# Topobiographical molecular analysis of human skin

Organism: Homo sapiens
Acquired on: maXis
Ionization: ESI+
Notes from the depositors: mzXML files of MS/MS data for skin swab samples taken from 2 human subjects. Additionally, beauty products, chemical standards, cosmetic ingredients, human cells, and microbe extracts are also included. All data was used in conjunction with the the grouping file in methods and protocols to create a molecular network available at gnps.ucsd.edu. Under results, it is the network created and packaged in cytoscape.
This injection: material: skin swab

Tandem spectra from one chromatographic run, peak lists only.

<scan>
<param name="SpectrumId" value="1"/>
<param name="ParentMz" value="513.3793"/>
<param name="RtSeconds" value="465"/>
<x>102.068 133.083 177.090 177.111 213.114 377.198 481.351 495.366 496.364 499.359 504.872 505.375 505.877 506.373 507.348 507.852 511.338 513.386</x>
<I>0.069 0.095 0.196 0.079 0.057 0.115 0.056 0.062 0.051 0.070 0.732 0.520 0.163 0.053 0.246 0.167 0.091 1.000</I>
</scan>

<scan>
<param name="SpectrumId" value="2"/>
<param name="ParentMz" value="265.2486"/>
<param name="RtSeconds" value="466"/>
<x>95.085 107.086 109.100 121.102 125.127 135.114 137.131 139.112 149.134 152.149 165.160 172.118 191.176 195.173 205.193 247.240 248.242 265.252</x>
<I>0.116 0.096 0.071 0.094 0.059 0.126 0.076 0.118 0.076 0.062 0.135 0.057 0.079 0.059 0.059 0.352 0.118 1.000</I>
</scan>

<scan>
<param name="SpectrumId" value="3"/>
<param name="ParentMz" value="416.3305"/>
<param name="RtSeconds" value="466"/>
<x>95.083 115.074 125.059 143.070 159.115 161.080 239.237 240.239 365.319 366.412 381.296 382.303 396.415 397.417 399.311 400.309 401.315 414.429</x>
<I>0.158 0.158 0.696 0.987 0.158 0.229 0.854 0.213 0.387 0.146 0.633 0.154 0.604 0.250 0.983 0.367 0.179 1.000</I>
</scan>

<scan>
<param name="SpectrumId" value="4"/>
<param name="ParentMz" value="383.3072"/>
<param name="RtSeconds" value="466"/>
<x>129.067 140.990 142.976 150.988 153.003 155.098 175.146 176.982 199.150 239.234 321.323 339.217 341.179 358.200 359.185 365.320 367.320 383.312</x>
<I>0.094 0.059 0.048 0.048 0.054 0.048 0.061 0.071 0.088 0.140 0.076 0.075 0.086 0.059 0.094 0.073 0.073 1.000</I>
</scan>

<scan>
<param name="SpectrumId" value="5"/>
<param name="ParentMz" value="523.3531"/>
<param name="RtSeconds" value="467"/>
<x>177.089 211.091 239.128 253.141 267.195 309.276 310.285 313.276 351.248 425.316 485.259 503.425 504.406 508.386 520.339 521.212 521.346 523.359</x>
<I>0.013 0.014 0.013 0.014 0.014 0.116 0.035 0.014 0.020 0.016 0.016 0.017 0.016 0.014 0.013 0.261 0.048 1.000</I>
</scan>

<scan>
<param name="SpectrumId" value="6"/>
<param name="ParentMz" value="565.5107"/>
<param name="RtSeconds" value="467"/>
<x>121.098 181.156 207.135 213.185 247.242 265.250 266.146 266.253 283.262 284.266 309.277 310.283 327.205 524.408 529.493 547.505 548.413 563.393</x>
<I>0.091 0.080 0.120 0.120 0.082 1.000 0.176 0.227 0.467 0.144 0.262 0.093 0.082 0.080 0.180 0.102 0.133 0.124</I>
</scan>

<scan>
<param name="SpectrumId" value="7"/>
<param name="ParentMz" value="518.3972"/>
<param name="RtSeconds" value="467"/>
<x>105.034 133.082 133.100 135.080 177.090 178.094 227.126 243.122 245.137 309.277 310.279 313.270 314.278 377.192 481.339 483.364 503.398 515.366</x>
<I>0.180 0.139 0.105 0.152 0.635 0.266 0.539 0.133 0.672 1.000 0.235 0.582 0.226 0.288 0.161 0.421 0.142 0.177</I>
</scan>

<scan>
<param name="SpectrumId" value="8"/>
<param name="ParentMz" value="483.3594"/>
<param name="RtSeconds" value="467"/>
<x>99.076 100.952 133.084 145.108 164.104 166.087 177.108 189.112 221.139 265.200 282.183 311.253 441.265 451.336 480.292 481.273 481.349 483.365</x>
<I>0.085 0.078 0.088 0.088 0.098 0.091 0.082 0.085 0.216 0.121 0.101 0.154 0.085 0.098 0.157 0.111 1.000 0.745</I>
</scan>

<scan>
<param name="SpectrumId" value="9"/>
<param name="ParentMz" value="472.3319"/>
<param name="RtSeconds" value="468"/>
<x>133.086 221.136 298.164 309.284 340.206 351.197 452.332 459.359 460.848 461.347 461.847 463.325 463.828 464.326 464.825 469.360 469.858 470.362</x>
<I>0.332 0.122 0.122 0.147 0.137 0.223 0.142 0.157 0.590 0.860 0.304 1.000 0.853 0.516 0.134 0.339 0.279 0.334</I>
</scan>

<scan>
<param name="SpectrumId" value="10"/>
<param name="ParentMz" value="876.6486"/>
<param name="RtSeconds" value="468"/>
<x>89.056 113.137 134.091 143.087 149.099 177.115 187.111 265.159 279.192 327.205 397.239 523.364 720.349 859.636 860.634 861.646 874.571 876.661</x>
<I>0.015 0.017 0.017 0.015 0.016 0.017 0.015 0.033 0.022 0.029 0.018 0.018 0.016 0.054 0.064 0.031 0.022 1.000</I>
</scan>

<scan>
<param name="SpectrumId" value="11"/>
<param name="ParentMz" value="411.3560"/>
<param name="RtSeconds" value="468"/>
<x>105.032 105.069 108.051 119.086 131.085 137.031 145.104 162.907 173.095 188.099 251.046 275.266 287.209 364.327 392.351 393.348 396.421 411.361</x>
<I>0.041 0.076 0.043 0.061 0.046 0.043 0.045 0.043 0.045 0.043 0.117 0.045 0.045 0.048 0.048 0.069 0.096 1.000</I>
</scan>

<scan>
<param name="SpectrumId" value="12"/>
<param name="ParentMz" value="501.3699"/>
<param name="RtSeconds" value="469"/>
<x>95.084 97.102 125.096 171.099 189.109 227.126 228.129 245.136 246.140 247.145 313.273 314.277 481.352 482.356 483.365 484.371 485.369 499.339</x>
<I>0.058 0.075 0.061 0.140 0.066 0.665 0.117 0.764 0.122 0.068 1.000 0.147 0.360 0.080 0.626 0.105 0.094 0.061</I>
</scan>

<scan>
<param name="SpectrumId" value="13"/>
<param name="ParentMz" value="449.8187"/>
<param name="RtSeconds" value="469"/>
<x>177.088 177.110 232.131 254.141 274.172 318.699 326.708 329.185 430.315 438.835 439.332 439.831 440.336 441.311 441.812 442.315 447.342 449.825</x>
<I>0.170 0.125 0.119 0.154 0.129 0.141 0.119 0.392 0.122 0.376 0.463 0.203 0.135 1.000 0.421 0.215 0.289 0.540</I>
</scan>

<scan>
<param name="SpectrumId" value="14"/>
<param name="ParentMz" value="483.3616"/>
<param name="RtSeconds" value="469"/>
<x>107.083 112.087 133.084 141.112 171.101 179.105 185.133 195.124 223.127 227.124 228.127 230.141 234.092 239.241 326.195 464.409 481.355 483.367</x>
<I>0.082 0.043 0.048 0.068 0.062 0.045 0.043 0.077 0.047 0.048 0.063 0.050 0.043 0.063 0.052 0.062 0.132 1.000</I>
</scan>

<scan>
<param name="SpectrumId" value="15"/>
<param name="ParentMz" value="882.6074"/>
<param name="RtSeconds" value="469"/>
<x>147.117 164.148 177.114 201.082 238.032 251.127 257.085 343.191 421.160 509.392 590.406 833.568 861.650 877.668 878.671 879.667 880.679 882.620</x>
<I>0.036 0.029 0.029 0.031 0.028 0.032 0.029 0.031 0.028 0.029 0.032 0.029 0.031 0.038 0.142 0.146 0.069 1.000</I>
</scan>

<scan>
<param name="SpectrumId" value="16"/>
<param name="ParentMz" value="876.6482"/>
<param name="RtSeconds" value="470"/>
<x>133.089 159.120 203.134 223.130 357.332 365.136 375.269 423.088 453.255 455.053 523.361 524.390 761.385 796.552 859.631 860.640 873.584 876.659</x>
<I>0.027 0.021 0.021 0.021 0.027 0.025 0.021 0.021 0.030 0.022 0.054 0.024 0.021 0.024 0.062 0.024 0.022 1.000</I>
</scan>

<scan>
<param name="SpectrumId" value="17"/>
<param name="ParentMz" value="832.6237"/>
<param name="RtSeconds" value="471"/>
<x>97.102 133.086 138.068 177.110 227.126 241.196 245.132 265.161 357.326 365.140 409.228 483.366 495.353 523.364 815.609 816.611 817.614 818.612</x>
<I>0.135 0.445 0.135 0.175 0.144 0.183 0.148 0.210 0.223 0.188 0.135 0.197 0.140 0.371 1.000 0.533 0.297 0.135</I>
</scan>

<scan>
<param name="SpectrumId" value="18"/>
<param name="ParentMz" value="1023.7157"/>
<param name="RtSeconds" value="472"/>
<x>189.082 245.145 295.072 385.308 477.347 485.262 507.208 507.294 518.395 519.400 520.419 521.204 521.341 523.358 524.363 529.282 1021.662 1023.703</x>
<I>0.054 0.074 0.054 0.048 0.054 0.084 0.052 0.050 0.074 0.060 0.066 0.052 0.136 1.000 0.216 0.090 0.074 0.070</I>
</scan>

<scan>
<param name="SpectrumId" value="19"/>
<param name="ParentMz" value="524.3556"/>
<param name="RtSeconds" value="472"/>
<x>109.101 123.078 146.094 161.130 227.124 245.136 286.222 339.288 383.321 393.261 498.487 509.396 521.210 521.591 522.217 522.358 522.384 524.362</x>
<I>0.158 0.283 0.184 0.178 0.197 0.243 0.164 0.441 0.276 0.211 0.158 0.382 0.954 0.164 0.724 0.158 0.276 1.000</I>
</scan>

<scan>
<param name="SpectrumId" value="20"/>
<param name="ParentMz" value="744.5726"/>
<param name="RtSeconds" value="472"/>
<x>117.093 133.087 177.113 221.137 225.256 233.176 265.162 310.197 313.308 337.102 338.105 357.331 397.235 683.533 727.556 728.557 729.560 744.583</x>
<I>0.023 0.026 0.023 0.014 0.011 0.016 0.034 0.011 0.031 0.029 0.020 0.018 0.021 0.013 0.175 0.066 0.026 1.000</I>
</scan>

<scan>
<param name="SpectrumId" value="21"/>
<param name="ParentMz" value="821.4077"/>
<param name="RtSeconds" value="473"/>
<x>105.034 111.041 137.098 177.090 223.095 255.158 295.150 305.080 417.193 463.265 475.334 477.246 577.299 578.302 599.281 600.289 617.290 750.552</x>
<I>0.325 0.325 0.269 1.000 0.244 0.250 0.231 0.244 0.238 0.231 0.250 0.400 0.256 0.537 0.988 0.281 0.912 0.381</I>
</scan>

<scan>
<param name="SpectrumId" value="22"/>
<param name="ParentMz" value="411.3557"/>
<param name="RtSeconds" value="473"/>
<x>105.072 107.086 108.051 111.045 117.067 121.066 149.133 157.100 159.113 175.152 189.163 199.150 201.119 235.094 241.193 252.050 395.363 411.360</x>
<I>0.058 0.030 0.029 0.031 0.038 0.027 0.031 0.035 0.056 0.027 0.031 0.027 0.027 0.030 0.037 0.038 0.030 1.000</I>
</scan>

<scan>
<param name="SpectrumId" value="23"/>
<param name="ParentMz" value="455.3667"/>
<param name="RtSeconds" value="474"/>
<x>105.065 125.094 151.096 173.155 174.145 175.146 199.129 214.147 216.120 239.237 313.270 323.254 338.273 361.329 362.334 378.360 453.303 455.372</x>
<I>0.049 0.082 0.101 0.084 0.046 0.048 0.055 0.053 0.048 0.123 0.055 0.046 0.055 0.515 0.059 0.062 0.059 1.000</I>
</scan>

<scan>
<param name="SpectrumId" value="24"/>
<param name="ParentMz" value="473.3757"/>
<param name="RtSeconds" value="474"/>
<x>107.085 109.101 119.086 125.099 217.142 239.236 313.273 314.275 331.276 433.336 439.342 441.177 455.371 456.375 457.379 458.382 471.274 471.354</x>
<I>0.062 0.081 0.036 0.089 0.333 0.079 0.408 0.097 0.051 0.059 0.066 0.038 1.000 0.355 0.118 0.037 0.073 0.053</I>
</scan>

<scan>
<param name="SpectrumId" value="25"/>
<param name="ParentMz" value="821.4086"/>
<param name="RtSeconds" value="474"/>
<x>105.032 177.091 178.094 201.109 255.159 359.117 399.179 477.242 495.263 577.297 578.302 599.286 600.289 617.294 618.295 817.592 818.415 821.420</x>
<I>0.056 0.113 0.042 0.038 0.039 0.039 0.035 0.040 0.042 0.044 0.048 0.190 0.083 0.137 0.097 0.040 0.037 1.000</I>
</scan>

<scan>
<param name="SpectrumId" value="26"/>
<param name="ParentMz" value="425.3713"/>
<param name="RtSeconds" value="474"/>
<x>95.087 107.086 129.068 149.129 161.135 175.145 187.144 191.175 203.187 217.193 245.190 269.223 283.245 369.319 385.234 407.368 408.373 425.373</x>
<I>0.310 0.170 0.148 0.136 0.262 0.144 0.144 0.166 0.144 0.188 0.170 0.229 0.133 0.181 0.258 0.494 0.188 1.000</I>
</scan>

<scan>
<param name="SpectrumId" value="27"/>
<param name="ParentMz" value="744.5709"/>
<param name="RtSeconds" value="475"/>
<x>133.085 173.152 177.109 265.164 283.256 313.313 321.170 337.108 357.334 371.231 385.240 401.232 551.457 639.491 727.554 728.556 729.563 742.419</x>
<I>0.177 0.207 0.410 0.269 0.118 0.129 0.114 0.229 0.196 0.126 0.269 0.118 0.137 0.129 1.000 0.414 0.192 0.129</I>
</scan>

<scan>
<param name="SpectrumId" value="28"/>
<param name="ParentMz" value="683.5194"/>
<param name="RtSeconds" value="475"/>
<x>97.099 133.086 134.088 169.196 177.112 179.124 269.280 283.173 313.308 337.102 338.107 353.213 357.335 365.135 366.140 459.279 460.289 481.358</x>
<I>0.320 0.703 0.547 0.359 0.883 0.351 0.320 0.328 0.758 0.461 0.563 0.313 0.563 1.000 0.726 0.750 0.516 0.367</I>
</scan>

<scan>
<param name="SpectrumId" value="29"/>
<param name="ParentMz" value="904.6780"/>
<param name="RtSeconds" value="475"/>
<x>115.110 149.057 153.126 173.149 231.195 234.162 289.236 307.202 311.187 339.316 437.344 444.361 463.262 467.254 565.380 887.661 888.668 902.677</x>
<I>0.267 0.139 0.133 0.200 0.322 0.133 0.250 0.139 0.150 0.139 0.133 0.133 0.228 0.133 0.133 0.167 0.244 1.000</I>
</scan>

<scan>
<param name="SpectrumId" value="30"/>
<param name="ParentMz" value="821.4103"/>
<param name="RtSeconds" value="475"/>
<x>105.035 111.049 151.113 177.089 178.095 250.010 365.130 411.362 478.249 495.256 599.286 600.288 617.291 618.292 681.250 817.573 818.563 821.419</x>
<I>0.145 0.066 0.066 0.303 0.086 0.068 0.061 0.077 0.068 0.070 0.173 0.079 0.173 0.110 0.081 0.072 0.066 1.000</I>
</scan>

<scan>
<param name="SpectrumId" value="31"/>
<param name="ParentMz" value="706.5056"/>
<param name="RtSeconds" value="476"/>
<x>125.060 141.068 211.151 271.306 277.216 292.846 365.136 365.193 366.137 367.141 481.251 544.416 685.538 702.565 703.445 703.490 703.558 706.514</x>
<I>0.033 0.035 0.039 0.036 0.041 0.037 0.941 0.046 0.142 0.041 0.042 0.036 0.049 0.127 0.049 0.042 0.077 1.000</I>
</scan>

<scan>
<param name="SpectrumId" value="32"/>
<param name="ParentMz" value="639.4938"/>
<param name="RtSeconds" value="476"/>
<x>133.087 177.112 221.136 265.163 269.280 283.174 309.191 313.308 314.313 327.193 338.108 357.337 371.230 415.256 416.259 551.449 595.472 639.501</x>
<I>0.536 0.371 0.170 0.214 0.212 0.118 0.146 0.374 0.157 0.140 0.146 0.267 0.140 0.434 0.162 0.137 0.168 1.000</I>
</scan>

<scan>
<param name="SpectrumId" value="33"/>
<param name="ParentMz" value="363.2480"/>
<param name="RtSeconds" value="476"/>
<x>105.031 106.039 121.026 133.087 149.023 150.026 153.011 163.074 164.077 165.078 167.032 213.036 217.083 243.094 268.168 280.166 329.175 361.241</x>
<I>0.161 0.073 0.080 0.150 1.000 0.238 0.077 0.378 0.413 0.084 0.129 0.077 0.098 0.161 0.073 0.077 0.077 0.143</I>
</scan>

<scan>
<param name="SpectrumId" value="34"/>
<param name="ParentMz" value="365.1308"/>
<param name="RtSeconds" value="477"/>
<x>95.082 109.099 121.030 133.103 135.117 145.102 149.022 150.028 159.116 199.144 227.181 243.104 244.100 261.261 266.160 285.247 363.243 365.135</x>
<I>0.010 0.017 0.022 0.016 0.010 0.020 0.148 0.028 0.023 0.010 0.016 0.013 0.015 0.014 0.011 0.011 0.012 1.000</I>
</scan>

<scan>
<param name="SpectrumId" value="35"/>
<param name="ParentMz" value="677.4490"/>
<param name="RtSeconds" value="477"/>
<x>163.074 173.124 174.886 177.125 181.122 225.183 228.129 247.092 320.084 337.103 338.107 341.183 365.134 366.140 367.134 644.478 674.469 675.438</x>
<I>0.078 0.068 0.059 0.059 0.115 0.059 0.063 0.066 0.063 0.734 0.168 0.063 1.000 0.237 0.127 0.061 0.071 0.073</I>
</scan>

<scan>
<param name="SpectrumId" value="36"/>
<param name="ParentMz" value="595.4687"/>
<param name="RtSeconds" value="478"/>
<x>111.116 133.086 139.054 170.198 175.096 177.110 221.136 265.161 269.285 283.173 285.190 313.309 357.334 371.224 507.436 577.469 593.443 595.477</x>
<I>0.105 0.750 0.081 0.081 0.090 0.395 0.227 0.116 0.087 0.099 0.084 0.265 0.203 0.337 0.125 0.116 0.119 1.000</I>
</scan>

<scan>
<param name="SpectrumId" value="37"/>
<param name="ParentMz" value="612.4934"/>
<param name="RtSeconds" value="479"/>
<x>105.033 111.116 133.086 177.112 203.182 221.138 225.257 251.171 265.161 283.266 295.189 313.308 353.219 371.227 595.478 596.480 597.492 598.498</x>
<I>0.046 0.070 0.220 0.175 0.052 0.072 0.067 0.048 0.154 0.061 0.059 0.361 0.049 0.095 1.000 0.302 0.085 0.072</I>
</scan>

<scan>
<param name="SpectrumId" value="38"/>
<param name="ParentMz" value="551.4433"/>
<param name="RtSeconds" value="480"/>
<x>105.033 133.084 177.091 177.111 221.138 225.259 239.148 265.164 269.281 309.194 313.309 314.311 327.200 357.333 401.214 507.424 549.364 551.450</x>
<I>0.220 0.623 0.308 0.434 0.245 0.136 0.203 0.210 0.178 0.213 0.808 0.199 0.689 0.150 0.171 0.164 0.217 1.000</I>
</scan>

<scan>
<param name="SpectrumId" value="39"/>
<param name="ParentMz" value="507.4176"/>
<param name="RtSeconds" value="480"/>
<x>89.056 97.105 133.085 177.111 178.116 195.125 221.138 225.256 283.174 313.307 314.307 357.338 405.357 427.337 428.342 429.342 463.400 507.425</x>
<I>0.062 0.058 0.634 0.318 0.173 0.062 0.056 0.074 0.551 0.193 0.055 0.064 0.078 1.000 0.232 0.055 0.060 0.968</I>
</scan>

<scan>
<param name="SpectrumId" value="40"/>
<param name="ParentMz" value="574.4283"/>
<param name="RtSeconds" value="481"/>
<x>105.034 105.071 134.107 143.999 177.115 195.122 365.128 366.137 425.341 523.255 529.504 532.307 553.883 570.514 571.331 571.461 571.500 572.502</x>
<I>0.473 0.436 0.491 0.418 0.527 0.491 0.436 0.436 0.436 0.636 0.527 0.473 0.455 0.473 0.473 0.636 1.000 0.455</I>
</scan>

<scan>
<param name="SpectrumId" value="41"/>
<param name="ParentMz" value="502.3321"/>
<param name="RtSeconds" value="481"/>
<x>95.074 105.036 107.084 113.061 124.989 177.092 191.103 195.120 405.355 406.361 407.358 419.257 422.383 423.385 430.370 499.375 500.313 500.375</x>
<I>0.045 0.040 0.060 0.034 0.037 0.034 0.045 0.147 1.000 0.259 0.084 0.036 0.123 0.060 0.037 0.081 0.036 0.069</I>
</scan>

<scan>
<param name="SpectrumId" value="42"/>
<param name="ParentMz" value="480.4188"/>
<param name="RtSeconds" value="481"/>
<x>133.085 177.091 177.111 221.137 239.148 313.310 357.336 463.399 464.403 465.405 480.426</x>
<I>0.106 0.038 0.079 0.022 0.247 0.066 0.027 1.000 0.261 0.035 0.069</I>
</scan>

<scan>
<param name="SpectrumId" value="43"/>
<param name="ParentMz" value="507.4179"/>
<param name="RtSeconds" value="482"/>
<x>125.131 133.085 141.160 177.112 195.122 221.138 225.258 239.150 269.279 283.174 284.176 313.314 406.364 407.368 427.337 428.342 463.393 507.423</x>
<I>0.187 0.332 0.076 0.215 0.099 0.261 0.104 0.086 0.139 0.200 0.142 0.165 0.134 0.099 1.000 0.344 0.225 0.481</I>
</scan>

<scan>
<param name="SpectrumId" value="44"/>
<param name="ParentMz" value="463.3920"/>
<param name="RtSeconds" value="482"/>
<x>105.032 127.147 133.086 134.089 151.097 177.090 177.112 178.091 195.123 221.140 225.254 239.148 240.151 269.218 269.283 313.302 314.310 357.336</x>
<I>0.234 0.114 0.813 0.146 0.104 0.527 0.362 0.105 0.141 0.070 0.130 1.000 0.076 0.069 0.097 0.151 0.065 0.112</I>
</scan>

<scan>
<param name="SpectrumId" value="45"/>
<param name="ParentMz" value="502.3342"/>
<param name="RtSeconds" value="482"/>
<x>106.033 111.043 133.086 141.116 165.005 193.122 195.120 239.098 281.229 303.311 306.199 405.357 406.358 407.359 422.390 460.336 466.358 499.360</x>
<I>0.071 0.060 0.062 0.128 0.068 0.060 0.179 0.060 0.082 0.060 0.068 1.000 0.307 0.098 0.171 0.062 0.076 0.060</I>
</scan>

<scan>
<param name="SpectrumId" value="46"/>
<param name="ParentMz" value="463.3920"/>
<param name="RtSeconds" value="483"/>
<x>105.033 117.090 129.056 133.085 142.165 155.176 177.089 177.112 178.091 195.122 221.137 239.148 240.155 313.308 341.266 357.338 419.373 463.398</x>
<I>0.196 0.091 0.126 0.624 0.082 0.138 1.000 0.327 0.107 0.210 0.164 0.535 0.079 0.245 0.082 0.086 0.100 0.809</I>
</scan>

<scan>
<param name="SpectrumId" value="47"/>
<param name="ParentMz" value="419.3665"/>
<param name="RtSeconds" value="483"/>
<x>105.069 107.067 133.085 134.086 141.163 151.096 177.111 178.115 183.208 195.123 196.127 225.256 269.283 313.308 331.316 357.335 417.186 419.371</x>
<I>0.063 0.063 0.605 0.066 0.049 0.178 0.243 0.046 0.051 1.000 0.091 0.116 0.059 0.057 0.070 0.053 0.057 0.878</I>
</scan>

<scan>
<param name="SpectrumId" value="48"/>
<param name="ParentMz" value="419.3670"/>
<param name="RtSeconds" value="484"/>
<x>113.133 133.085 139.147 141.164 151.098 155.182 171.138 177.111 183.210 195.122 196.129 233.153 269.274 313.306 375.347 399.327 417.190 419.372</x>
<I>0.060 0.668 0.086 0.054 0.141 0.062 0.077 0.173 0.111 0.940 0.064 0.056 0.083 0.107 0.141 0.077 0.092 1.000</I>
</scan>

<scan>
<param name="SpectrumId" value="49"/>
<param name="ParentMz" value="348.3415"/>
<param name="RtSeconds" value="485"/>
<x>89.060 97.100 107.070 108.073 111.119 113.133 115.053 125.132 127.144 133.082 141.161 153.089 155.176 169.193 212.175 320.280 331.319 332.323</x>
<I>0.044 0.081 1.000 0.107 0.046 0.042 0.044 0.057 0.120 0.039 0.101 0.053 0.125 0.052 0.041 0.046 0.668 0.142</I>
</scan>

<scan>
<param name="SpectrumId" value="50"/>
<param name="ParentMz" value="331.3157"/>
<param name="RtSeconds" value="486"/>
<x>95.087 105.034 106.037 107.069 108.075 113.130 127.145 149.059 150.062 163.105 183.209 191.176 209.117 211.167 261.146 277.180 291.891 298.693</x>
<I>0.034 0.149 0.040 0.464 0.040 0.038 0.063 1.000 0.073 0.035 0.037 0.034 0.037 0.047 0.037 0.041 0.037 0.038</I>
</scan>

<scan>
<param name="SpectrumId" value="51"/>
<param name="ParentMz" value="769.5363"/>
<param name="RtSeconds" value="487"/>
<x>124.084 133.085 142.099 177.113 221.162 337.102 365.136 375.353 437.341 459.321 489.279 539.432 571.254 592.489 639.360 766.515 767.455 769.544</x>
<I>0.063 0.181 0.065 0.105 0.070 0.079 0.074 0.063 0.067 0.330 0.081 0.065 0.072 0.063 0.063 0.102 0.070 1.000</I>
</scan>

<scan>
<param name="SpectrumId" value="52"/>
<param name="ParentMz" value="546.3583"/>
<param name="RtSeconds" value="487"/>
<x>123.083 133.086 177.118 221.140 225.118 239.149 289.187 299.293 449.381 450.381 451.383 455.379 466.408 467.416 471.362 528.447 533.443 543.385</x>
<I>0.041 0.065 0.041 0.066 0.043 0.059 0.043 0.061 1.000 0.178 0.061 0.043 0.587 0.203 0.061 0.043 0.083 0.122</I>
</scan>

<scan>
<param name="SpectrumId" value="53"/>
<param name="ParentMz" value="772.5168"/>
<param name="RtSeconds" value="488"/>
<x>124.077 133.086 146.094 166.086 175.094 177.110 221.136 311.293 337.101 365.132 459.322 460.327 465.309 769.546 769.965 770.047 770.547 772.521</x>
<I>0.124 0.410 0.120 0.214 0.184 0.158 0.162 0.124 0.209 0.154 0.568 0.239 0.124 0.628 0.132 1.000 0.496 0.714</I>
</scan>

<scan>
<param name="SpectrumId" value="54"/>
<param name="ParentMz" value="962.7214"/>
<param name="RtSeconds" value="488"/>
<x>115.076 115.111 133.084 169.129 173.147 175.133 249.203 283.263 347.176 351.218 409.182 510.203 589.850 696.510 945.699 946.701 947.690 958.523</x>
<I>0.643 1.000 0.524 0.619 0.548 0.667 0.524 0.833 0.643 0.690 0.548 0.548 0.571 0.595 0.667 0.619 0.738 0.667</I>
</scan>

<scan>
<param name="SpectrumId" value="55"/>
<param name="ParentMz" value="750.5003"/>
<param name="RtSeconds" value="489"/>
<x>102.069 115.109 133.085 173.154 177.112 201.110 327.773 365.130 377.219 411.409 739.017 743.561 747.532 747.651 747.824 748.036 748.533 750.511</x>
<I>0.079 0.076 0.256 0.147 0.117 0.051 0.049 0.070 0.063 0.046 0.082 0.079 1.000 0.049 0.047 0.571 0.351 0.511</I>
</scan>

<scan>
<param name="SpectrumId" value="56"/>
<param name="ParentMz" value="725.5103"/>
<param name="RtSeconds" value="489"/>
<x>124.081 133.086 134.089 155.099 158.094 177.111 311.291 365.136 366.140 427.298 717.016 717.511 718.006 721.320 722.318 723.325 723.452 725.519</x>
<I>0.029 0.181 0.025 0.040 0.025 0.034 0.027 0.187 0.087 0.031 0.074 0.030 0.024 0.043 0.089 0.083 0.030 1.000</I>
</scan>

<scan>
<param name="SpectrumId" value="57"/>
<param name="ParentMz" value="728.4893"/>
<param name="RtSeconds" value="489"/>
<x>133.085 144.076 177.111 221.136 333.186 337.106 342.344 365.134 366.137 377.216 421.233 717.494 725.519 726.022 726.239 726.444 726.524 728.500</x>
<I>0.129 0.087 0.112 0.065 0.053 0.170 0.041 0.455 0.089 0.036 0.041 0.075 0.762 1.000 0.045 0.040 0.500 0.732</I>
</scan>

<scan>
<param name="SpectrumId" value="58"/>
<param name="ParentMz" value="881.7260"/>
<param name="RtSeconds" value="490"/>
<x>97.063 151.071 163.110 173.137 199.153 235.127 235.173 236.097 335.274 361.297 365.121 366.242 441.372 442.371 443.370 458.839 473.133 568.359</x>
<I>0.113 0.105 0.101 0.093 0.097 0.093 0.093 0.093 0.093 0.101 0.093 0.093 1.000 0.304 0.202 0.113 0.150 0.093</I>
</scan>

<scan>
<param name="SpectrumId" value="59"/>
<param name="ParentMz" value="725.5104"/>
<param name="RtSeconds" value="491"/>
<x>125.062 133.086 177.115 209.112 227.184 310.209 337.102 338.108 365.133 366.140 481.359 721.315 722.324 723.024 723.322 723.452 723.493 725.519</x>
<I>0.054 0.069 0.054 0.060 0.056 0.056 0.212 0.063 1.000 0.203 0.069 0.212 0.326 0.069 0.097 0.058 0.065 0.339</I>
</scan>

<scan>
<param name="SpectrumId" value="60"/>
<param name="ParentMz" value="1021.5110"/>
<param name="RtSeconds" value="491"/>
<x>105.033 137.094 177.089 183.099 202.115 423.198 445.237 545.233 559.228 599.278 695.355 799.388 800.386 817.403 818.398 881.377 1019.630 1021.525</x>
<I>0.147 0.076 0.141 0.074 0.073 0.099 0.130 0.107 0.071 0.103 0.113 0.477 0.246 0.242 0.078 0.086 0.116 1.000</I>
</scan>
